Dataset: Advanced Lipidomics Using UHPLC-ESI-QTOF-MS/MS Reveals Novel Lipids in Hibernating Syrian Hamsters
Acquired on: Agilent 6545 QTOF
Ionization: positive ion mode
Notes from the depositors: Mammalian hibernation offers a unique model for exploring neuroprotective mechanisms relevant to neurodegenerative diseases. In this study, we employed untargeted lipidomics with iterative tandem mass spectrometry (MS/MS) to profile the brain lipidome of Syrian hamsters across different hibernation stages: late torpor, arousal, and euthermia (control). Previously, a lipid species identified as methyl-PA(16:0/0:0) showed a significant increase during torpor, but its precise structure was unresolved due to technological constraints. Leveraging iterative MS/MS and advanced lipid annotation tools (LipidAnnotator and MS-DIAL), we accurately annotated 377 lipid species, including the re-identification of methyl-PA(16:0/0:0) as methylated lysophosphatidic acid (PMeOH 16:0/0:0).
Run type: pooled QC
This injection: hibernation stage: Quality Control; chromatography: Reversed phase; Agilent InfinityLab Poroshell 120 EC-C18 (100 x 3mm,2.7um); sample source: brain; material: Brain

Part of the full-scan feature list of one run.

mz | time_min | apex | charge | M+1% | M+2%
341.248 | 2.30 | 2.2e4 | 1 | 21 | -
317.248 | 2.32 | 1.8e4 | 1 | 23 | -
491.371 | 2.35 | 1.8e4 | 1 | 28 | 6
433.317 | 2.35 | 1.5e4 | 1 | 25 | 5
496.340 | 2.42 | 2.4e5 | 1 | 21 | 4
400.342 | 2.42 | 7.7e4 | 1 | 24 | -
368.315 | 2.42 | 1.4e4 | 1 | 25 | 4
518.322 | 2.42 | 1.2e4 | 1 | 24 | -
554.393 | 2.42 | 9.2e3 | 1 | 27 | -
402.357 | 2.44 | 1.4e4 | 1 | 23 | 4
332.317 | 2.44 | 1.0e4 | 1 | 20 | -
285.226 | 2.44 | 9.3e3 | - | - | -
317.248 | 2.45 | 3.7e4 | 1 | 21 | 4
922.010 | 2.47 | 4.0e4 | - | - | -
288.290 | 2.52 | 2.6e5 | 1 | 16 | 2
454.293 | 2.52 | 1.6e4 | 1 | 22 | -
300.289 | 2.54 | 1.6e4 | 1 | 20 | -
522.356 | 2.60 | 2.1e5 | 1 | 24 | 5
426.358 | 2.60 | 7.2e4 | 1 | 27 | 6
544.337 | 2.60 | 1.3e4 | 1 | 31 | -
412.389 | 2.60 | 9.2e3 | 1 | 27 | -
496.341 | 2.62 | 2.5e6 | 1 | 24 | 4
554.394 | 2.62 | 3.1e5 | 1 | 23 | 4
518.322 | 2.62 | 1.8e5 | 1 | 23 | 4
580.408 | 2.62 | 1.8e4 | 1 | 31 | 6
104.107 | 2.62 | 1.7e4 | - | - | -
528.308 | 2.67 | 1.2e4 | 1 | 32 | -
454.293 | 2.70 | 1.3e5 | 1 | 20 | 3
480.309 | 2.70 | 4.0e4 | 1 | 25 | 5
476.275 | 2.70 | 2.0e4 | 1 | 22 | -
410.374 | 2.70 | 1.6e4 | 1 | 26 | -
355.296 | 2.74 | 9.9e3 | 1 | 19 | -
530.324 | 2.77 | 1.1e4 | 1 | 31 | -
522.357 | 2.79 | 1.1e6 | 1 | 27 | 4
580.409 | 2.79 | 6.6e4 | 1 | 28 | 4
544.338 | 2.79 | 5.3e4 | 1 | 25 | 5
104.107 | 2.79 | 1.8e4 | 1 | 6 | -
406.343 | 2.80 | 2.1e4 | 1 | 27 | -
348.289 | 2.80 | 2.0e4 | 1 | 25 | 4
572.371 | 2.84 | 1.2e4 | 1 | 29 | 7
583.324 | 2.87 | 1.0e4 | 1 | 25 | -
480.309 | 2.89 | 2.4e5 | 1 | 20 | 4
502.290 | 2.89 | 3.4e4 | 1 | 25 | -
524.272 | 2.89 | 1.3e4 | 1 | 28 | -
530.324 | 2.92 | 4.9e4 | 1 | 32 | 5
526.314 | 2.92 | 3.1e4 | 1 | 23 | 5
425.266 | 2.97 | 1.4e4 | 1 | 27 | -
420.311 | 2.97 | 1.3e4 | 1 | 27 | -
316.321 | 3.00 | 2.0e5 | 1 | 18 | 2
493.386 | 3.00 | 1.3e4 | 1 | 32 | 6
435.333 | 3.00 | 9.3e3 | 1 | 27 | 7
467.384 | 3.07 | 1.3e4 | - | - | -
370.332 | 3.07 | 1.0e4 | - | - | -
401.266 | 3.07 | 1.0e4 | 1 | 30 | -
438.298 | 3.09 | 4.8e4 | 1 | 24 | -
460.280 | 3.09 | 9.0e3 | 1 | 48 | -
300.290 | 3.19 | 2.5e4 | 1 | 20 | 4
464.314 | 3.24 | 1.1e5 | 1 | 22 | 4
486.295 | 3.24 | 1.7e4 | 1 | 25 | 5
428.374 | 3.29 | 4.5e4 | 1 | 26 | -
524.371 | 3.29 | 4.0e4 | 1 | 28 | 5
430.389 | 3.29 | 1.0e4 | 1 | 31 | 7
326.305 | 3.37 | 4.5e4 | 1 | 23 | -
482.324 | 3.37 | 3.5e4 | 1 | 26 | 4
384.358 | 3.37 | 2.2e4 | 1 | 24 | 5
454.389 | 3.40 | 1.0e4 | 1 | 30 | 6
353.266 | 3.42 | 2.0e4 | 1 | 21 | -
316.321 | 3.45 | 1.2e5 | 1 | 18 | 2
524.372 | 3.47 | 4.0e5 | 1 | 24 | 4
546.353 | 3.47 | 2.0e4 | 1 | 27 | -
104.107 | 3.47 | 1.1e4 | - | - | -
582.424 | 3.47 | 1.1e4 | 1 | 27 | -
508.339 | 3.49 | 1.0e4 | 1 | 32 | 6
354.269 | 3.54 | 9.6e3 | - | - | -
482.325 | 3.55 | 3.4e5 | 1 | 21 | 3
504.306 | 3.55 | 5.4e4 | 1 | 24 | 4
331.284 | 3.55 | 4.7e4 | 1 | 19 | -
526.288 | 3.55 | 2.2e4 | 1 | 24 | 5
313.274 | 3.55 | 1.5e4 | 1 | 21 | -
348.311 | 3.55 | 1.1e4 | 1 | 19 | -
550.387 | 3.57 | 4.3e4 | 1 | 30 | 5
353.266 | 3.59 | 4.9e4 | - | - | -
727.601 | 3.59 | 1.1e4 | 1 | 40 | 12
508.340 | 3.65 | 3.4e4 | 1 | 27 | 5
466.330 | 3.90 | 7.5e4 | 1 | 24 | 4
488.311 | 3.90 | 1.3e4 | 1 | 27 | 6
444.380 | 3.93 | 1.1e5 | 1 | 25 | 3
381.297 | 4.20 | 3.9e4 | 1 | 23 | 4
497.395 | 4.30 | 2.5e4 | 1 | 33 | 6
456.369 | 4.32 | 9.9e3 | 1 | 28 | -
381.298 | 4.33 | 9.9e4 | 1 | 22 | 3
359.316 | 4.33 | 4.4e4 | 1 | 25 | 4
391.284 | 4.33 | 3.5e4 | 1 | 25 | -
376.342 | 4.33 | 1.7e4 | 1 | 24 | 5
341.305 | 4.33 | 1.2e4 | 1 | 22 | -
149.023 | 4.33 | 9.9e3 | 1 | 8 | -
739.605 | 4.33 | 9.2e3 | 1 | 50 | 14
449.337 | 4.38 | 1.1e4 | 1 | 34 | 8
371.316 | 4.42 | 2.0e4 | 1 | 22 | 4
368.425 | 4.70 | 2.4e4 | - | - | -
222.112 | 4.78 | 1.8e4 | - | - | -
776.579 | 4.95 | 9.2e3 | 1 | 54 | 13
338.342 | 4.98 | 2.7e4 | 1 | 22 | 3
111.092 | 5.12 | 1.5e4 | - | - | -
776.579 | 5.20 | 1.5e4 | 1 | 42 | 11
792.574 | 5.20 | 1.3e4 | 1 | 42 | 12
534.499 | 5.45 | 1.0e4 | 1 | 40 | 9
657.235 | 5.53 | 2.7e4 | 1 | 25 | 6
941.475 | 5.53 | 1.2e4 | 2 | 94 | -
952.466 | 5.53 | 9.0e3 | 2 | 93 | -
440.409 | 5.65 | 1.2e4 | 1 | 28 | -
534.499 | 5.72 | 9.1e3 | 1 | 39 | 7
429.373 | 5.80 | 2.6e4 | 1 | 34 | -
623.503 | 5.85 | 9.7e3 | 1 | 48 | 15
675.543 | 5.93 | 1.1e4 | 1 | 40 | 13
599.504 | 6.03 | 8.7e4 | 1 | 38 | 8
881.515 | 6.03 | 3.4e4 | 1 | 45 | 12
859.533 | 6.03 | 2.7e4 | 1 | 48 | 12
903.496 | 6.03 | 1.5e4 | 1 | 49 | 14
625.519 | 6.15 | 4.3e4 | 1 | 42 | 10
885.548 | 6.15 | 2.0e4 | 1 | 47 | 15
907.530 | 6.15 | 1.8e4 | 1 | 53 | 16
878.569 | 6.17 | 3.4e4 | 1 | 58 | 17
936.622 | 6.18 | 9.3e3 | 1 | 64 | 20
1568.864 | 6.20 | 9.2e3 | 1 | 89 | 44
808.512 | 6.22 | 1.2e4 | 1 | 49 | -
589.461 | 6.23 | 8.7e4 | 1 | 32 | 9
531.408 | 6.23 | 1.7e4 | 1 | 31 | 9
599.503 | 6.23 | 1.2e4 | 1 | 40 | 14
834.528 | 6.30 | 2.0e4 | 1 | 49 | -
804.554 | 6.30 | 1.4e4 | 1 | 46 | 14
836.524 | 6.32 | 3.0e4 | 1 | 47 | 15
854.570 | 6.38 | 4.6e4 | 1 | 53 | 16
744.598 | 6.38 | 9.9e3 | 1 | 57 | 13
125.107 | 6.42 | 2.0e4 | - | - | -
793.549 | 6.50 | 9.0e3 | 1 | 50 | 15
780.553 | 6.53 | 1.6e4 | 1 | 47 | 13
812.523 | 6.55 | 1.9e4 | 1 | 50 | 15
810.528 | 6.57 | 9.3e3 | 1 | 49 | -
830.569 | 6.62 | 3.1e4 | 1 | 50 | 14
728.604 | 6.63 | 3.8e4 | 1 | 43 | 12
750.585 | 6.63 | 1.5e4 | 1 | 45 | 15
139.123 | 6.68 | 1.0e4 | - | - | -
738.507 | 6.70 | 1.4e4 | 1 | 48 | -
769.549 | 6.73 | 1.1e4 | 1 | 46 | 14
728.522 | 6.73 | 9.7e3 | 1 | 43 | -
788.522 | 6.80 | 1.2e4 | 1 | 46 | 16
806.569 | 6.87 | 2.0e4 | 1 | 48 | -
577.519 | 6.97 | 2.0e4 | 1 | 39 | 9
102.128 | 7.11 | 2.5e4 | - | - | -
568.541 | 7.13 | 1.0e4 | 1 | 37 | 9
640.587 | 7.20 | 1.4e4 | 1 | 44 | 10
725.557 | 7.21 | 3.7e4 | 1 | 39 | 11
814.606 | 7.21 | 9.7e3 | 1 | 48 | 15
627.535 | 7.23 | 1.5e5 | 1 | 42 | 9
887.564 | 7.23 | 4.8e4 | 1 | 48 | 14
756.554 | 7.23 | 2.8e4 | 1 | 45 | 11
931.528 | 7.23 | 1.9e4 | 1 | 48 | 15
856.585 | 7.23 | 1.3e4 | 1 | 57 | -
904.591 | 7.23 | 1.1e4 | 1 | 49 | 19
945.617 | 7.23 | 1.1e4 | 1 | 55 | 16
703.577 | 7.25 | 1.8e6 | 1 | 41 | 8
909.547 | 7.26 | 9.9e4 | 1 | 43 | 12
656.540 | 7.26 | 2.2e4 | 1 | 38 | 13
598.486 | 7.26 | 1.6e4 | 1 | 39 | 15
832.585 | 7.26 | 1.4e4 | - | - | -
881.602 | 7.26 | 1.0e4 | - | - | -
577.519 | 7.28 | 6.9e4 | 1 | 36 | 8
771.515 | 7.28 | 4.7e4 | 1 | 41 | 11
409.321 | 7.28 | 1.2e4 | 1 | 23 | 7
443.305 | 7.28 | 9.2e3 | 1 | 28 | 9
429.289 | 7.28 | 9.0e3 | 1 | 26 | 8
836.546 | 7.30 | 6.6e5 | 1 | 50 | 13
369.351 | 7.30 | 1.4e4 | 1 | 25 | 4
706.540 | 7.31 | 8.9e5 | 1 | 41 | 8
858.527 | 7.31 | 1.7e5 | 1 | 46 | 12
764.592 | 7.31 | 1.6e5 | 1 | 36 | 9
395.305 | 7.31 | 1.2e4 | 1 | 22 | 7
762.528 | 7.33 | 5.5e4 | 1 | 42 | -
800.636 | 7.33 | 2.2e4 | 1 | 47 | 14
784.510 | 7.35 | 1.8e4 | 1 | 45 | -
782.569 | 7.35 | 1.2e4 | 1 | 53 | -
880.507 | 7.38 | 2.7e4 | 1 | 47 | 15
894.597 | 7.38 | 1.2e4 | 1 | 50 | 17
892.617 | 7.38 | 1.1e4 | 1 | 59 | -
758.625 | 7.40 | 1.9e4 | 1 | 45 | 11
882.600 | 7.40 | 1.8e4 | 1 | 47 | 15
902.489 | 7.40 | 9.5e3 | 1 | 56 | -
536.504 | 7.41 | 2.7e4 | 1 | 39 | 8
518.493 | 7.41 | 1.6e4 | 1 | 37 | 8
700.571 | 7.41 | 1.1e4 | 1 | 46 | 14
806.572 | 7.43 | 3.9e6 | 1 | 48 | 13
594.557 | 7.43 | 7.2e4 | 1 | 36 | 7
722.554 | 7.43 | 1.0e4 | 1 | 48 | -
864.625 | 7.45 | 1.2e6 | 1 | 54 | 13
1612.129 | 7.45 | 9.2e3 | 1 | 101 | 57
828.552 | 7.46 | 1.9e5 | 1 | 44 | 10
844.524 | 7.46 | 1.0e4 | 1 | 52 | 25
729.592 | 7.55 | 2.9e5 | 1 | 38 | 8
751.572 | 7.55 | 2.5e4 | 1 | 41 | 11
